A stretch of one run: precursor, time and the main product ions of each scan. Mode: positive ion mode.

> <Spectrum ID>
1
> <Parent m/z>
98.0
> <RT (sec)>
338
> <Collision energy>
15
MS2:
61.6;999

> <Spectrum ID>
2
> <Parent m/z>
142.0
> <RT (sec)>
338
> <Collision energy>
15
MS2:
91.1;557
101.0;999

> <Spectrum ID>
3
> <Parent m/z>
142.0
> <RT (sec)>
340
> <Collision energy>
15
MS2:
50.9;412
53.2;275
53.5;522
58.4;449
61.0;999
61.8;715
73.6;806
78.8;825
87.6;365
88.5;596
98.2;440
119.4;513
124.3;301
126.6;312
127.1;312
134.2;687
135.9;284
140.0;568

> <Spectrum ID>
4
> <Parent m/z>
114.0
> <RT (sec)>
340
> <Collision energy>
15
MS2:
58.5;940
58.6;999

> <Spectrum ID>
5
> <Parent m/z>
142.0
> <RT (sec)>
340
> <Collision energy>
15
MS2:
72.0;231
110.7;999

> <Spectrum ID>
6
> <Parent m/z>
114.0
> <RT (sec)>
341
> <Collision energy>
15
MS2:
114.0;999

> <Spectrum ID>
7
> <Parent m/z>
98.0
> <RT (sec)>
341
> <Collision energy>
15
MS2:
81.9;999
98.0;940

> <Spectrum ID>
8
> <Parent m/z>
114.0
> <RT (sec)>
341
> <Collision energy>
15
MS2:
53.7;672
58.0;250
62.6;432
62.9;183
63.2;375
72.2;375
75.5;384
77.0;211
80.8;403
83.1;720
89.0;528
89.3;692
91.7;509
92.8;615
100.8;432
102.4;999
103.7;327
111.5;375

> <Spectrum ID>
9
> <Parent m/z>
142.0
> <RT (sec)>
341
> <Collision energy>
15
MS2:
63.0;707
74.0;341
99.0;634
102.0;950
122.0;999

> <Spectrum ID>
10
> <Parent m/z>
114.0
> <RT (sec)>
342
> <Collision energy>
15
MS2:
58.5;999

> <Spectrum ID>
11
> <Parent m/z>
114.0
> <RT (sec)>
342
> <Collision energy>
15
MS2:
52.7;446
55.3;220
56.1;459
60.6;258
67.2;188
68.5;289
68.8;176
69.6;245
70.4;163
72.6;999
78.8;239
88.0;264
91.9;591
96.4;201
96.5;176
105.5;314
107.1;207
109.5;352

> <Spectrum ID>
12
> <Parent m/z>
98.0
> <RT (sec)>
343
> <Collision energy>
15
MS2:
53.3;200
53.4;999
59.0;233
68.0;239
71.2;208
95.1;117

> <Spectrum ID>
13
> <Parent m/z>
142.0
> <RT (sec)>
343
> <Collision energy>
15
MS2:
54.5;999
88.2;576
89.6;434
89.8;304
110.5;597
116.6;467

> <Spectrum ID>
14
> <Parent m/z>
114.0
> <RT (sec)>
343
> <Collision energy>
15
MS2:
70.6;999

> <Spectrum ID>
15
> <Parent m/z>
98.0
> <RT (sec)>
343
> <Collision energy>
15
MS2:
73.6;999

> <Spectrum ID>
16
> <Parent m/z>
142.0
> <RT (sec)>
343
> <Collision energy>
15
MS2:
84.1;714
104.1;928
117.1;696
142.1;999

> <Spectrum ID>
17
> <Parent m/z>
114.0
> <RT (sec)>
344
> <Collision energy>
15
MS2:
51.8;643
52.7;917
54.2;329
59.1;807
59.9;999
63.2;315
63.6;848
63.8;725
65.8;506
71.8;479
78.1;739
84.9;397
93.6;917
96.7;561
97.4;848
104.8;329
105.0;356
114.1;438

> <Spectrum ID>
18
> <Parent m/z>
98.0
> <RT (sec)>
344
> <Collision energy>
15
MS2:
96.3;999

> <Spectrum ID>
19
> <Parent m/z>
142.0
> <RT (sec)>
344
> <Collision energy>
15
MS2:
54.1;239
74.1;915
86.9;830
108.5;267
115.1;478
122.0;422
123.0;999

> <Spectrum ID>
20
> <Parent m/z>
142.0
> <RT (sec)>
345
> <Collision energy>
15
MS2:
98.0;242
101.0;465
104.0;999
104.0;774
128.1;242
129.1;467

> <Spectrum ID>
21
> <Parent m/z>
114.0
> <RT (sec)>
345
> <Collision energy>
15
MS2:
51.3;420
53.4;390
58.0;300
58.2;999
58.6;270
61.1;540
62.7;273
64.8;293
70.5;285
78.1;290
78.5;654
79.7;660
91.0;488
93.7;300
95.8;293
98.9;307
102.6;368
109.3;631

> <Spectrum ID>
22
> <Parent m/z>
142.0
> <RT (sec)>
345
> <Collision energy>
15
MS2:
63.3;388
85.2;999
136.9;329

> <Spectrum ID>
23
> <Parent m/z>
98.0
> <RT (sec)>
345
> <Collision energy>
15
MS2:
54.6;999
88.7;555

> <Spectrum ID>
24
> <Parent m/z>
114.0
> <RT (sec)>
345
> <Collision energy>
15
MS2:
72.9;999

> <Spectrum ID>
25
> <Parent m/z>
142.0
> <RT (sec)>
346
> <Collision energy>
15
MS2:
141.1;999

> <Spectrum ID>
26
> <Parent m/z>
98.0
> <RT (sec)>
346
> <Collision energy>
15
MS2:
72.1;999

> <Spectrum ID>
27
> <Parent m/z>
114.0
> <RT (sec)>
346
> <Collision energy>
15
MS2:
54.3;453
54.8;267
66.8;337
70.6;371
72.7;209
72.9;348
74.4;999
78.8;859
82.2;360
82.5;650
85.0;650
89.0;337
99.5;476
99.8;314
104.1;569
106.0;500
108.9;371
111.1;337

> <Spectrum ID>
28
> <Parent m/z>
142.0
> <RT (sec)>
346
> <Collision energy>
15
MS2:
57.9;882
63.1;999

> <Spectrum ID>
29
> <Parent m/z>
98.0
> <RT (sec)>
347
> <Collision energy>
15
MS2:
91.5;999

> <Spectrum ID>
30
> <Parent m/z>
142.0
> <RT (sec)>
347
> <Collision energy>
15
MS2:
68.6;326
68.7;304
81.4;999
116.1;586

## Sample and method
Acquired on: Waters SYNAPT G2-S
